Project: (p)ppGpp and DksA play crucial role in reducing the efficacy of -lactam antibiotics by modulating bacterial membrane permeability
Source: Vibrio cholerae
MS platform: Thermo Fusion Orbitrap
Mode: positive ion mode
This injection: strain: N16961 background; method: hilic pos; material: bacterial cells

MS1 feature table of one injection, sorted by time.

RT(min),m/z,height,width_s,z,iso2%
6.55,448.7595,2.1e4,14,-,-
6.55,256.8989,2.0e4,27,-,-
6.55,85.1013,2.0e4,131,-,-
6.55,391.2844,1.5e4,62,-,-
6.55,550.7466,1.4e4,14,-,-
6.55,530.7624,1.4e4,11,-,-
6.55,290.1711,1.3e4,9,-,-
6.55,370.8409,9.3e3,12,-,-
6.55,584.6924,8.7e3,12,-,-
6.55,292.8182,8.5e3,21,-,-
6.55,718.6275,8.3e3,11,-,-
6.55,384.8656,8.0e3,12,-,-
6.55,202.0896,7.1e3,7,-,-
6.55,235.1904,7.0e3,32,-,-
6.55,123.0917,6.8e3,32,-,-
6.58,430.7876,6.8e4,16,-,-
6.58,176.8941,6.3e4,25,-,-
6.58,446.7615,6.3e4,16,-,-
6.58,103.0755,5.6e4,136,-,-
6.58,312.8269,4.4e4,20,-,-
6.58,108.0557,3.5e4,39,-,-
6.58,566.7206,2.7e4,16,-,-
6.58,254.1612,2.5e4,7,-,-
6.58,296.8530,2.3e4,20,-,-
6.58,414.8137,2.2e4,16,-,-
6.58,432.7856,1.4e4,18,-,-
6.58,230.0425,1.4e4,16,-,-
6.58,360.9783,1.3e4,53,-,-
6.58,178.0355,1.2e4,51,-,-
6.58,558.6501,8.8e3,21,-,-
6.58,292.2200,8.5e3,41,-,-
6.58,290.2691,8.4e3,43,-,-
6.58,195.1228,7.8e3,34,-,-
6.58,568.7188,7.6e3,12,-,-
6.58,704.6515,6.6e3,9,-,-
6.58,276.8442,6.1e3,11,-,-
6.61,332.8108,3.0e4,30,-,-
6.61,468.7435,2.4e4,25,-,-
6.61,484.7174,2.0e4,16,-,-
6.61,672.3595,1.5e4,18,-,-
6.61,131.0816,1.5e4,67,-,-
6.61,297.2399,1.4e4,48,-,-
6.61,542.6761,1.4e4,20,-,-
6.61,141.1639,1.3e4,89,-,-
6.61,400.9413,1.2e4,27,-,-
6.61,452.7694,1.1e4,23,-,-
6.61,240.1707,1.1e4,9,-,-
6.61,116.0529,9.6e3,50,-,-
6.61,604.6768,9.0e3,14,-,-
6.61,164.1282,8.7e3,7,-,-
6.61,160.9202,8.7e3,28,-,-
6.61,286.2378,7.1e3,25,-,-
6.61,640.6530,7.0e3,12,-,-
6.61,470.7418,6.5e3,16,-,-
6.64,215.2230,7.5e4,37,1,-
6.64,422.7173,2.2e4,30,-,-
6.64,386.7589,1.6e4,28,-,-
6.64,352.8135,1.1e4,27,-,-
6.64,104.9924,9.4e3,48,-,-
6.64,520.6941,7.7e3,23,-,-
6.64,176.0931,7.4e3,32,-,-
6.64,98.9754,7.1e3,32,-,-
6.64,337.3143,6.8e3,34,-,-
6.64,108.0809,6.2e3,25,-,-
6.67,368.7874,2.8e4,30,-,-
6.67,384.7613,2.7e4,30,-,-
6.67,142.9481,1.7e4,34,-,-
6.67,424.7148,1.5e4,30,-,-
6.67,334.8088,1.0e4,27,-,-
6.67,225.1961,9.7e3,50,-,-
6.67,213.2074,9.4e3,32,-,-
6.67,133.0860,6.9e3,32,-,-
6.67,81.0700,6.3e3,25,-,-
6.70,527.1584,4.2e4,7,-,-
6.70,679.0651,3.7e4,7,-,-
6.70,487.1658,3.5e4,7,-,-
6.70,325.1130,3.1e4,7,-,-
6.70,505.1762,2.2e4,7,-,-
6.70,617.0647,1.7e4,7,-,-
6.70,316.8368,1.3e4,28,-,-
6.70,129.1387,9.5e3,27,-,-
6.70,241.0311,6.9e3,7,-,-
6.73,161.1285,4.2e4,11,-,-
6.73,139.1118,3.5e4,364,-,-
6.73,418.2297,3.0e4,7,-,-
6.73,132.1150,2.7e4,7,-,-
6.73,198.8760,1.7e4,30,-,-
6.73,370.7849,1.4e4,28,-,-
6.73,144.1020,1.3e4,14,-,-
6.73,454.8712,1.1e4,25,-,-
6.73,293.1748,8.6e3,37,-,-
6.73,134.0635,6.6e3,28,-,-
6.76,347.1926,9.7e4,11,-,-
6.76,100.0758,7.6e4,9,-,-
6.76,406.7433,2.8e4,28,-,-
6.76,385.1485,2.1e4,7,-,-
6.76,122.0714,1.6e4,9,-,-
6.76,339.2643,1.4e4,9,-,-
6.76,251.2047,1.1e4,50,-,-
6.76,418.6757,1.0e4,21,-,-
6.76,84.0809,1.0e4,48,-,-
6.76,544.6738,8.2e3,20,-,-
6.76,392.7669,8.1e3,23,-,-
6.76,370.7667,7.5e3,27,-,-
6.76,142.0350,7.0e3,23,-,-
6.76,348.7381,6.4e3,21,-,-
6.79,270.8105,3.5e4,27,-,-
6.79,288.7819,2.1e4,30,-,-
6.79,259.2268,1.8e4,92,-,-
6.79,247.2268,1.4e4,53,-,-
6.79,309.1082,1.2e4,9,-,-
6.79,324.7584,1.1e4,27,-,-
6.79,264.2533,9.5e3,50,-,-
6.79,330.7664,9.4e3,23,-,-
6.79,145.1084,9.0e3,7,-,-
6.79,275.8475,7.7e3,25,-,-
6.79,320.2877,7.2e3,44,-,-
6.79,111.1170,7.1e3,20,-,-
6.79,317.2185,6.6e3,7,-,-
6.79,221.1384,6.2e3,28,-,-
6.82,286.7844,4.1e4,32,-,-
6.82,344.7431,2.1e4,25,-,-
6.82,346.7404,2.0e4,23,-,-
6.82,146.1652,1.8e4,34,-,-
6.82,408.7409,1.8e4,28,-,-
6.82,322.7611,1.5e4,27,-,-
6.82,272.8079,1.5e4,27,-,-
6.82,610.1844,1.2e4,55,-,-
6.82,252.1707,1.2e4,9,-,-
6.82,71.0857,1.2e4,48,-,-
6.82,482.6733,1.1e4,25,-,-
6.82,480.6759,1.0e4,25,-,-
6.82,496.6499,9.3e3,23,-,-
6.82,98.9190,7.8e3,18,-,-
6.82,348.7590,7.2e3,14,-,-
6.82,498.6473,7.1e3,23,-,-
6.82,306.3003,7.0e3,39,-,-
6.82,236.8318,6.7e3,20,-,-
6.82,153.1274,6.6e3,35,-,-
6.82,372.3191,6.1e3,23,-,-
6.82,402.7018,5.9e3,16,-,-
6.85,237.0904,9.0e4,9,-,-
6.85,181.0285,5.5e4,14,-,-
6.85,275.0463,2.9e4,9,-,-
6.85,464.1432,2.3e4,72,-,-
6.85,277.2653,1.8e4,51,-,-
6.85,254.8365,1.6e4,23,-,-
6.85,390.7694,1.3e4,27,-,-
6.85,233.1497,1.3e4,7,-,-
6.85,436.6469,9.7e3,20,-,-
6.85,283.2245,8.7e3,35,-,-
6.85,98.0714,8.7e3,35,-,-
6.85,313.0022,7.7e3,7,-,-
6.85,192.0689,7.5e3,7,-,-
6.85,75.0554,7.4e3,28,-,-
6.85,466.6995,7.4e3,9,-,-
6.85,438.8972,7.2e3,23,-,-
6.85,228.8180,7.0e3,21,-,-
6.85,464.7019,7.0e3,21,-,-
6.85,388.3424,6.8e3,9,-,-
6.85,101.0962,6.6e3,34,-,-
6.85,248.8286,6.3e3,18,-,-
6.88,279.1591,5.6e4,133,1,-
6.88,163.1329,5.5e4,103,1,-
6.88,419.3157,5.4e4,117,1,-
6.88,279.2723,3.8e4,138,-,-
6.88,253.0853,2.8e4,11,-,-
6.88,234.8339,2.3e4,20,-,-
6.88,172.1445,1.9e4,11,-,-
6.88,304.2483,1.9e4,99,-,-
6.88,306.7872,1.8e4,23,-,-
6.88,96.9219,1.8e4,20,-,-
6.88,174.1601,1.3e4,34,-,-
6.88,292.7925,1.3e4,16,-,-
6.88,328.7692,1.1e4,20,-,-
6.88,89.0598,8.9e3,43,-,-
6.88,404.6990,8.7e3,16,-,-
6.88,200.1281,8.1e3,25,-,-
6.88,200.1839,7.3e3,30,-,-
6.88,364.7120,7.2e3,18,-,-
6.88,290.8132,7.0e3,18,-,-
6.88,327.0082,6.7e3,32,-,-
6.91,705.1851,9.8e4,7,1,-
6.91,262.2458,8.8e4,137,-,-
6.91,191.1026,5.7e4,11,-,-
6.91,667.2294,5.6e4,7,1,-
6.91,217.1547,4.0e4,7,-,-
6.91,180.9040,2.4e4,30,-,-
6.91,127.1231,2.3e4,39,-,-
6.91,144.9275,2.3e4,16,-,-
6.91,129.1023,2.2e4,11,-,-
6.91,79.0214,1.7e4,62,-,-
6.91,199.1693,1.5e4,62,-,-
6.91,137.1325,1.3e4,53,-,-
6.91,420.6730,1.0e4,20,-,-
6.91,139.1482,9.3e3,46,-,-
6.91,274.8265,8.9e3,14,-,-
6.91,125.0710,8.3e3,34,-,-
6.91,444.6994,7.9e3,23,-,-
6.91,289.2374,7.6e3,39,-,-
